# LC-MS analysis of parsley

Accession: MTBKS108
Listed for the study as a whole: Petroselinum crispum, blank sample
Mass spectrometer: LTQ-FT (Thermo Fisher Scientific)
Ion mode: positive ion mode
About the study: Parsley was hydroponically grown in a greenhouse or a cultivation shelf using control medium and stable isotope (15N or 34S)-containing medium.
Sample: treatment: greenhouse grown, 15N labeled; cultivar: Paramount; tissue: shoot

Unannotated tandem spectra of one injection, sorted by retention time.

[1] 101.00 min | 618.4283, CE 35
{"productMz": [271.033, 298.025, 337.654, 361.231, 378.292, 389.424, 426.488, 430.398, 515.081, 530.586, 554.364, 558.325, 560.781, 568.450, 574.254, 584.628, 591.271, 600.357], "h": [4, 5, 5, 8, 5, 4, 6, 14, 5, 10, 8, 10, 7, 7, 5, 5, 6, 100]}

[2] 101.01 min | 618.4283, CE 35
{"productMz": [231.161, 294.853, 341.215, 374.337, 409.187, 421.502, 433.064, 442.497, 475.057, 487.814, 505.538, 517.314, 527.582, 531.575, 539.531, 557.274, 559.395, 561.755, 569.119, 573.461, 583.379, 601.278], "h": [10, 19, 17, 13, 8, 19, 16, 8, 8, 14, 10, 12, 11, 16, 17, 22, 31, 41, 13, 13, 9, 100]}

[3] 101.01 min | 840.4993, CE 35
{"productMz": [235.102, 251.065, 263.066, 265.071, 277.172, 279.053, 295.367, 307.024, 309.136, 321.086, 322.834, 350.887, 364.971, 367.133, 451.291, 493.747, 494.896, 526.607, 751.576, 782.588, 821.537, 822.354], "h": [12, 33, 40, 49, 24, 28, 16, 15, 47, 35, 39, 10, 57, 10, 11, 11, 100, 16, 11, 11, 19, 15]}

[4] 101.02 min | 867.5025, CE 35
{"productMz": [411.362, 433.467, 501.525, 503.675, 543.256, 567.332, 607.511, 609.554, 639.390, 660.604, 662.838, 669.120, 713.413, 733.236, 737.264, 753.510, 764.627, 765.587, 779.471, 793.376, 807.412, 849.605], "h": [14, 21, 17, 17, 21, 17, 19, 15, 27, 19, 13, 16, 22, 35, 24, 27, 16, 15, 17, 17, 39, 100]}

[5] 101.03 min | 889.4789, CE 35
{"productMz": [889.475], "h": [100]}

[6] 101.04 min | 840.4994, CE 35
{"productMz": [239.220, 251.005, 262.968, 265.058, 277.112, 279.081, 307.088, 309.124, 323.143, 350.667, 364.709, 366.941, 411.112, 450.998, 454.685, 482.747, 494.340, 495.054, 676.684, 732.830, 805.413, 821.790], "h": [11, 63, 100, 39, 11, 37, 25, 38, 26, 14, 19, 21, 24, 18, 12, 10, 13, 12, 11, 9, 10, 12]}

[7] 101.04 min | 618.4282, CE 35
{"productMz": [269.237, 277.076, 309.348, 351.365, 405.259, 411.296, 449.281, 457.283, 475.459, 489.137, 491.454, 505.527, 531.544, 537.172, 545.323, 561.364, 568.690, 573.527, 585.209, 587.306, 589.604, 601.474], "h": [8, 8, 10, 19, 8, 9, 10, 9, 26, 9, 10, 9, 23, 14, 24, 35, 8, 18, 12, 15, 12, 100]}

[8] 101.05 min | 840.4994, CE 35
{"productMz": [234.987, 250.990, 252.160, 263.052, 264.094, 265.004, 265.958, 278.804, 294.951, 307.060, 308.958, 310.024, 322.967, 324.076, 351.034, 366.895, 368.157, 411.038, 495.268, 561.013, 753.322, 823.523], "h": [9, 51, 9, 100, 34, 23, 16, 63, 9, 31, 49, 12, 45, 15, 10, 19, 12, 11, 17, 14, 9, 14]}

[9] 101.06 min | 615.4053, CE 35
{"productMz": [193.036, 246.990, 335.217, 515.489, 525.338, 529.386, 544.372, 557.411, 559.160, 567.369, 585.422, 599.371], "h": [4, 5, 6, 10, 10, 6, 12, 16, 13, 13, 11, 100]}

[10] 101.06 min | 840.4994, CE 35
{"productMz": [250.986, 252.287, 253.108, 262.967, 263.997, 265.011, 266.059, 267.094, 278.760, 280.048, 309.040, 310.014, 322.842, 324.113, 352.707, 365.943, 366.792, 378.714, 384.446, 410.662, 754.992, 783.506], "h": [73, 72, 41, 78, 65, 90, 42, 59, 77, 47, 44, 30, 100, 37, 32, 43, 36, 46, 35, 29, 32, 44]}

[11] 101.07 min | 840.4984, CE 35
{"productMz": [235.076, 251.035, 252.184, 260.971, 262.959, 265.140, 278.873, 279.995, 294.845, 306.889, 309.154, 323.109, 324.038, 350.707, 367.206, 411.094, 454.881, 498.826, 561.508, 732.641, 733.561, 781.356], "h": [8, 62, 16, 8, 100, 22, 34, 9, 17, 16, 34, 26, 6, 25, 22, 22, 9, 6, 7, 14, 11, 7]}

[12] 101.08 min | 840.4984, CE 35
{"productMz": [249.064, 250.903, 253.056, 262.945, 264.054, 265.057, 266.035, 267.036, 278.728, 280.869, 307.028, 309.203, 310.315, 322.959, 340.849, 350.666, 352.233, 397.188, 496.773, 780.766, 823.533, 824.723], "h": [27, 53, 65, 77, 99, 100, 30, 82, 69, 54, 39, 70, 41, 65, 32, 32, 32, 31, 43, 27, 36, 22]}

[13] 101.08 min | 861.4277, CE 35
{"productMz": [387.438, 419.423, 566.500, 568.599, 595.395, 602.485, 607.561, 617.417, 646.632, 653.713, 671.569, 673.625, 715.266, 759.885, 760.783, 787.013, 800.785, 801.462, 803.529, 829.226, 842.699, 843.758], "h": [27, 28, 23, 20, 19, 25, 20, 32, 23, 26, 30, 20, 51, 25, 36, 58, 41, 21, 28, 25, 42, 100]}

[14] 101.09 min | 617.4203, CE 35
{"productMz": [298.054, 371.013, 397.258, 453.307, 515.124, 525.217, 529.499, 555.779, 557.342, 559.601, 567.261, 598.923, 599.534, 602.426], "h": [7, 5, 5, 5, 8, 6, 8, 6, 33, 7, 15, 24, 100, 6]}

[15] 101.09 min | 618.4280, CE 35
{"productMz": [304.840, 334.206, 347.120, 358.238, 368.868, 430.460, 438.329, 471.213, 476.288, 505.690, 506.488, 540.630, 546.527, 550.176, 558.594, 562.372, 569.817, 573.825, 602.054, 602.726, 605.397], "h": [21, 50, 14, 17, 30, 29, 18, 20, 20, 49, 29, 40, 32, 32, 21, 82, 18, 28, 53, 100, 10]}

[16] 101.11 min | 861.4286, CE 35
{"productMz": [409.106, 435.420, 503.479, 581.625, 596.758, 601.627, 619.440, 642.604, 663.836, 673.168, 713.560, 716.579, 749.632, 773.094, 783.702, 784.872, 800.899, 801.843, 803.545, 817.614, 829.582, 842.620], "h": [92, 65, 61, 45, 42, 60, 97, 55, 64, 61, 44, 50, 49, 49, 95, 52, 67, 85, 43, 100, 61, 60]}

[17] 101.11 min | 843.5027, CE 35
{"productMz": [251.892, 253.146, 262.963, 264.131, 265.116, 265.934, 279.196, 296.863, 311.200, 312.038, 323.099, 323.990, 352.271, 367.979, 397.002, 522.904, 611.504, 771.648, 784.565, 785.642, 824.628, 825.600], "h": [43, 29, 46, 37, 100, 28, 35, 44, 42, 42, 50, 27, 28, 44, 46, 32, 32, 32, 40, 49, 27, 42]}

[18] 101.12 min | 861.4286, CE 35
{"productMz": [452.089, 571.747, 652.470, 660.915, 673.666, 727.337, 733.625, 743.546, 745.605, 747.300, 761.803, 772.759, 774.778, 784.860, 799.644, 801.396, 802.564, 804.174, 818.680, 825.661, 843.643, 844.463], "h": [26, 22, 24, 24, 28, 26, 22, 24, 27, 23, 42, 25, 56, 31, 22, 100, 27, 29, 35, 21, 67, 29]}

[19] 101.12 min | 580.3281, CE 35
{"productMz": [269.282, 279.235, 347.167, 351.265, 359.286, 379.247, 408.018, 435.516, 437.341, 463.045, 517.980, 519.032, 520.317, 521.354, 536.162, 537.494, 544.971, 545.802, 561.225, 562.032, 562.775, 563.633], "h": [38, 17, 37, 22, 36, 26, 21, 27, 36, 16, 21, 36, 100, 83, 24, 35, 30, 19, 43, 80, 21, 63]}

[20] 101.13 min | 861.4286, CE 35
{"productMz": [449.291, 455.347, 519.608, 572.790, 583.506, 589.430, 617.384, 671.474, 705.531, 728.200, 731.594, 745.842, 759.303, 761.525, 778.242, 788.585, 789.282, 803.952, 813.798, 818.538, 844.882, 845.955], "h": [38, 34, 29, 43, 50, 32, 38, 31, 57, 26, 43, 28, 29, 29, 35, 42, 97, 42, 68, 30, 100, 30]}

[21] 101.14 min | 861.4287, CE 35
{"productMz": [292.212, 305.226, 353.433, 386.439, 408.182, 423.441, 480.989, 503.387, 632.812, 655.849, 657.474, 687.392, 693.919, 697.398, 718.648, 731.647, 744.702, 799.985, 802.881, 803.811, 843.596, 844.548], "h": [34, 42, 29, 43, 34, 34, 56, 36, 36, 38, 32, 28, 29, 70, 45, 96, 35, 57, 91, 48, 100, 94]}

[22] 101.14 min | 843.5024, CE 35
{"productMz": [251.199, 252.034, 252.988, 254.036, 263.048, 264.040, 264.981, 266.886, 278.837, 308.136, 310.073, 312.172, 322.959, 368.261, 394.397, 415.124, 435.167, 509.176, 573.096, 697.639, 735.762, 825.345], "h": [56, 41, 62, 79, 80, 33, 100, 76, 60, 33, 51, 38, 50, 43, 39, 32, 41, 41, 31, 31, 59, 73]}

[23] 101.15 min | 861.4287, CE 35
{"productMz": [255.198, 345.222, 479.393, 489.122, 556.531, 564.632, 582.819, 603.444, 605.222, 633.447, 635.333, 651.060, 689.510, 704.493, 717.958, 760.664, 761.524, 803.578, 817.442, 826.716, 845.346, 846.104], "h": [24, 28, 53, 21, 22, 24, 31, 42, 41, 34, 23, 28, 39, 22, 40, 41, 31, 100, 46, 30, 31, 26]}

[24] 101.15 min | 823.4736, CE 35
{"productMz": [252.931, 302.351, 476.389, 501.286, 507.415, 511.441, 521.949, 537.595, 551.508, 575.429, 583.459, 605.360, 659.575, 660.634, 717.538, 720.011, 749.391, 765.378, 779.488, 790.832, 804.782, 805.743], "h": [9, 7, 7, 7, 14, 9, 11, 8, 12, 10, 9, 15, 100, 21, 13, 7, 11, 13, 16, 9, 10, 7]}

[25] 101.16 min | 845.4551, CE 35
{"productMz": [583.511], "h": [100]}

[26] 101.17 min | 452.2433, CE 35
{"productMz": [187.088, 202.078, 207.073, 251.796, 256.265, 260.079, 270.128, 316.322, 332.805, 339.199, 356.175, 360.360, 362.335, 373.972, 379.104, 390.310, 394.374, 410.414, 424.270, 434.327, 438.352], "h": [16, 21, 8, 8, 9, 15, 36, 15, 10, 10, 12, 8, 12, 25, 22, 10, 31, 29, 31, 100, 14]}

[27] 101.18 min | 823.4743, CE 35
{"productMz": [320.177, 405.651, 453.347, 455.397, 460.445, 477.301, 505.417, 519.274, 527.256, 535.575, 548.682, 549.307, 644.893, 659.402, 665.244, 692.982, 698.272, 720.719, 763.539, 765.681, 791.580, 804.733], "h": [17, 35, 15, 25, 20, 24, 26, 21, 19, 23, 15, 23, 16, 100, 23, 25, 19, 28, 32, 22, 15, 31]}

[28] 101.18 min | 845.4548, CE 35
{"productMz": [583.408], "h": [100]}

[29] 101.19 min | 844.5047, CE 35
{"productMz": [254.058, 278.851, 296.985, 301.216, 352.947, 389.203, 451.069, 521.454, 523.345, 539.321, 545.009, 565.389, 583.443, 653.354, 655.325, 685.754, 699.332, 725.114, 735.506, 769.266, 784.599, 787.378], "h": [19, 17, 18, 15, 21, 20, 14, 28, 20, 14, 16, 29, 100, 19, 48, 15, 14, 25, 17, 17, 22, 43]}

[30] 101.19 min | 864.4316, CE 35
{"productMz": [313.067, 317.246, 363.418, 425.337, 442.224, 461.708, 476.267, 506.723, 521.384, 565.935, 576.315, 609.379, 611.169, 631.706, 639.267, 682.406, 709.476, 742.045, 762.499, 774.360, 845.560, 846.396], "h": [36, 54, 44, 52, 52, 98, 53, 42, 40, 51, 40, 54, 42, 57, 51, 43, 63, 59, 50, 52, 93, 100]}

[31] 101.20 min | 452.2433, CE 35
{"productMz": [241.948, 247.297, 260.124, 267.882, 297.204, 302.131, 319.061, 334.363, 336.191, 338.144, 346.249, 390.274, 393.255, 394.983, 405.049, 408.065, 409.294, 414.418, 424.436, 433.285, 434.261], "h": [6, 6, 5, 5, 9, 5, 6, 12, 13, 5, 7, 8, 23, 9, 4, 5, 34, 4, 7, 10, 100]}

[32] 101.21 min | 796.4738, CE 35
{"productMz": [332.058, 340.420, 505.449, 542.709, 621.607, 644.134, 673.726, 700.690, 724.395, 738.495, 749.997, 760.605, 761.567, 768.681, 777.428, 778.590, 779.334], "h": [39, 38, 23, 22, 54, 34, 20, 11, 23, 20, 17, 19, 14, 16, 100, 19, 12]}

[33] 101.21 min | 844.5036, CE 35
{"productMz": [265.148, 267.151, 311.189, 389.408, 451.483, 495.358, 521.339, 539.401, 549.281, 565.369, 567.446, 583.505, 593.298, 655.565, 681.472, 699.538, 725.348, 743.353, 769.550, 785.688, 813.480, 826.685], "h": [38, 20, 13, 12, 16, 20, 25, 36, 10, 21, 14, 100, 15, 15, 28, 11, 17, 15, 17, 16, 12, 10]}

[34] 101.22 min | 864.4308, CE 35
{"productMz": [392.333, 519.489, 547.680, 557.804, 588.400, 599.736, 614.480, 629.452, 634.115, 639.329, 692.395, 743.450, 765.583, 790.530, 801.406, 803.861, 804.694, 818.146, 819.341, 845.615, 846.488, 847.419], "h": [40, 63, 86, 33, 41, 34, 44, 45, 42, 74, 48, 37, 45, 46, 44, 40, 56, 39, 39, 100, 44, 67]}

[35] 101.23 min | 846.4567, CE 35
{"productMz": [583.331, 827.819], "h": [100, 94]}

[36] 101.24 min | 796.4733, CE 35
{"productMz": [221.080, 233.156, 235.042, 251.103, 262.989, 264.947, 277.163, 278.933, 295.000, 306.967, 308.920, 321.052, 322.917, 339.050, 366.935, 394.841, 407.220, 410.960, 451.042, 455.187, 482.870, 778.853], "h": [12, 16, 48, 66, 100, 48, 24, 65, 19, 37, 32, 46, 51, 12, 41, 11, 13, 26, 73, 12, 19, 15]}

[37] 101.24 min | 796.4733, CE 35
{"productMz": [235.023, 251.068, 252.018, 263.305, 264.122, 265.185, 278.787, 279.926, 306.704, 308.121, 323.000, 323.847, 367.196, 417.214, 437.314, 440.718, 450.925, 518.023, 607.447, 689.750, 695.356, 779.552], "h": [100, 55, 52, 42, 52, 26, 56, 37, 35, 25, 27, 22, 79, 23, 27, 23, 42, 54, 36, 66, 29, 64]}

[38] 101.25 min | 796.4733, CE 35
{"productMz": [235.201, 262.911, 279.267, 280.094, 281.170, 293.334, 339.337, 369.878, 401.283, 415.427, 476.350, 519.116, 520.101, 626.151, 627.757, 709.661, 739.699, 742.395, 750.457, 754.035, 780.061, 780.875], "h": [48, 71, 38, 74, 25, 20, 25, 22, 59, 22, 20, 100, 64, 23, 20, 27, 21, 41, 26, 29, 62, 52]}

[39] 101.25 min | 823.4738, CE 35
{"productMz": [436.481, 454.258, 487.659, 496.215, 497.226, 538.555, 556.812, 564.148, 565.607, 572.691, 582.378, 634.297, 637.960, 641.644, 644.478, 645.503, 672.169, 691.529, 750.376, 778.926, 806.489, 807.137], "h": [35, 63, 44, 31, 48, 26, 24, 43, 40, 39, 26, 26, 26, 28, 36, 30, 43, 26, 60, 53, 100, 77]}

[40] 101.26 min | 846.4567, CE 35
{"productMz": [583.329, 584.498], "h": [100, 82]}

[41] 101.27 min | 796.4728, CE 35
{"productMz": [234.931, 251.039, 252.018, 263.086, 264.170, 264.979, 266.001, 278.983, 295.336, 306.961, 308.039, 309.227, 322.923, 323.838, 366.794, 368.104, 393.096, 410.922, 411.901, 452.262, 483.814, 688.718], "h": [52, 91, 34, 100, 35, 19, 16, 45, 16, 21, 18, 23, 24, 8, 20, 8, 9, 32, 8, 9, 8, 9]}

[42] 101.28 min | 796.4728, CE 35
{"productMz": [222.055, 223.124, 234.996, 237.264, 251.037, 252.262, 253.134, 262.924, 264.031, 265.052, 266.854, 278.951, 281.100, 309.862, 311.068, 323.096, 366.932, 367.961, 638.300, 689.727, 779.617, 780.927], "h": [28, 23, 37, 19, 52, 82, 33, 100, 50, 59, 24, 62, 22, 41, 26, 39, 38, 38, 19, 31, 25, 27]}

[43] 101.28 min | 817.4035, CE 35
{"productMz": [266.075, 304.112, 337.004, 375.214, 425.447, 455.291, 462.437, 508.967, 513.337, 537.391, 545.295, 556.346, 558.468, 624.712, 628.868, 633.681, 699.645, 715.611, 757.545, 771.436, 798.690, 799.509], "h": [22, 15, 16, 13, 15, 12, 12, 12, 16, 15, 12, 19, 14, 21, 21, 13, 13, 30, 100, 19, 26, 44]}

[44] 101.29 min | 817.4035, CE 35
{"productMz": [253.058, 309.356, 321.304, 426.791, 439.240, 445.444, 504.474, 617.588, 643.621, 644.749, 645.845, 654.323, 699.953, 711.154, 714.430, 757.556, 759.633, 769.507, 773.468, 799.578, 800.507, 801.353], "h": [23, 28, 45, 32, 26, 26, 43, 23, 22, 23, 25, 29, 27, 30, 39, 87, 55, 23, 49, 72, 100, 26]}

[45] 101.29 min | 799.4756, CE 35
{"productMz": [223.237, 235.016, 235.970, 251.176, 252.087, 252.984, 264.203, 265.061, 266.082, 267.016, 309.088, 322.659, 352.953, 369.229, 519.304, 521.321, 631.403, 711.680, 739.541, 755.652, 781.062, 781.717], "h": [20, 24, 25, 57, 34, 39, 67, 96, 50, 26, 36, 32, 21, 25, 58, 100, 20, 32, 42, 47, 43, 23]}

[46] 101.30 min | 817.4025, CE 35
{"productMz": [267.153, 284.780, 311.142, 421.719, 510.881, 519.210, 555.697, 570.592, 589.428, 605.488, 674.603, 675.267, 687.434, 699.158, 713.215, 719.257, 743.564, 757.598, 785.296, 789.285, 798.499, 799.207], "h": [26, 26, 34, 31, 25, 23, 44, 24, 38, 61, 25, 29, 28, 47, 53, 36, 34, 29, 21, 27, 100, 52]}

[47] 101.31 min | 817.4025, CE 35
{"productMz": [313.270, 386.381, 467.422, 517.752, 529.269, 562.223, 641.494, 645.507, 685.596, 688.179, 715.543, 716.481, 717.804, 721.656, 732.726, 743.140, 755.961, 756.633, 757.705, 758.590, 799.776, 801.024], "h": [28, 20, 19, 35, 24, 20, 25, 31, 24, 72, 23, 38, 36, 25, 25, 18, 50, 26, 43, 30, 100, 40]}

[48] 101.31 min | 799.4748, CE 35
{"productMz": [235.208, 235.892, 236.993, 251.233, 263.121, 263.858, 265.190, 266.179, 267.151, 279.034, 281.038, 309.136, 310.205, 311.041, 367.176, 368.951, 370.054, 411.016, 521.337, 549.273, 741.458, 781.382], "h": [46, 34, 49, 41, 61, 55, 80, 63, 51, 31, 83, 100, 37, 43, 43, 35, 39, 48, 36, 42, 49, 93]}

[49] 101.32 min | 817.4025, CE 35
{"productMz": [289.001, 367.092, 487.764, 505.590, 530.224, 553.130, 590.483, 603.860, 609.337, 617.608, 660.673, 667.289, 756.700, 758.645, 759.583, 760.670, 761.404, 765.489, 782.861, 800.041, 800.801, 801.550], "h": [25, 22, 24, 31, 24, 21, 31, 25, 23, 50, 47, 46, 35, 75, 40, 79, 48, 28, 47, 21, 62, 100]}

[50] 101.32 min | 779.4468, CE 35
{"productMz": [377.416, 383.023, 393.319, 462.987, 479.472, 531.221, 596.688, 605.318, 615.381, 617.141, 629.371, 641.514, 645.912, 673.172, 675.454, 717.956, 719.380, 721.356, 722.452, 744.419, 751.912, 761.712], "h": [6, 11, 20, 16, 10, 17, 13, 9, 100, 6, 6, 7, 10, 7, 6, 5, 9, 13, 6, 20, 6, 20]}

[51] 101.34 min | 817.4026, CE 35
{"productMz": [406.435, 453.268, 459.559, 481.404, 501.436, 506.835, 534.003, 565.203, 602.064, 604.551, 608.694, 616.802, 633.671, 643.706, 685.669, 687.260, 759.356, 761.555, 783.309, 785.790, 800.362, 801.441], "h": [23, 28, 61, 26, 31, 19, 32, 21, 27, 19, 33, 39, 20, 22, 32, 18, 73, 22, 53, 21, 82, 100]}

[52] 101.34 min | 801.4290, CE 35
{"productMz": [539.354, 801.432], "h": [1, 100]}

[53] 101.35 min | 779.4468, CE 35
{"productMz": [332.968, 378.181, 479.275, 547.701, 551.018, 579.438, 588.808, 609.279, 615.691, 647.464, 667.697, 673.719, 674.589, 704.717, 705.591, 716.506, 718.399, 719.597, 721.868, 737.231, 749.593, 761.494], "h": [11, 13, 12, 12, 16, 20, 16, 12, 100, 11, 44, 18, 11, 45, 10, 14, 13, 41, 15, 22, 44, 58]}

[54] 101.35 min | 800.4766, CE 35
{"productMz": [264.049, 265.029, 266.125, 267.025, 278.768, 345.222, 349.340, 477.464, 495.314, 521.107, 539.499, 549.814, 593.355, 611.354, 655.329, 681.498, 691.641, 699.323, 725.622, 743.504, 781.667, 782.408], "h": [27, 94, 34, 32, 29, 23, 24, 42, 31, 50, 100, 23, 45, 30, 27, 42, 23, 33, 26, 52, 27, 23]}

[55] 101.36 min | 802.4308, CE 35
{"productMz": [801.466, 802.439], "h": [100, 66]}

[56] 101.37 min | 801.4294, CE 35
{"productMz": [539.402], "h": [100]}

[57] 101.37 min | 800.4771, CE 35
{"productMz": [234.845, 253.057, 265.045, 294.802, 369.774, 383.464, 407.348, 451.375, 521.434, 539.392, 637.369, 655.375, 681.409, 699.380, 713.619, 725.386, 726.707, 741.651, 743.289, 744.018, 781.759, 782.596], "h": [26, 25, 35, 22, 19, 17, 41, 17, 19, 100, 40, 23, 21, 39, 20, 19, 17, 23, 35, 21, 28, 44]}

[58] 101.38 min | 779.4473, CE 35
{"productMz": [336.889, 429.313, 458.347, 505.005, 527.338, 540.361, 565.609, 577.333, 610.297, 616.754, 618.260, 645.942, 653.374, 680.623, 692.411, 722.331, 730.529, 736.519, 743.454, 752.518, 761.810], "h": [17, 23, 11, 22, 14, 20, 19, 13, 28, 100, 14, 31, 25, 51, 16, 33, 32, 36, 15, 13, 31]}

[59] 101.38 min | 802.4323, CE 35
{"productMz": [801.446, 802.477], "h": [100, 85]}

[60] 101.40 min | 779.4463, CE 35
{"productMz": [418.219, 431.083, 475.237, 510.257, 527.552, 551.570, 564.400, 585.720, 594.377, 600.137, 615.558, 616.540, 634.094, 640.445, 665.335, 678.504, 721.830, 735.562, 739.398, 743.862, 762.728], "h": [50, 27, 29, 35, 37, 46, 32, 16, 33, 20, 100, 27, 43, 19, 20, 15, 56, 22, 22, 36, 39]}
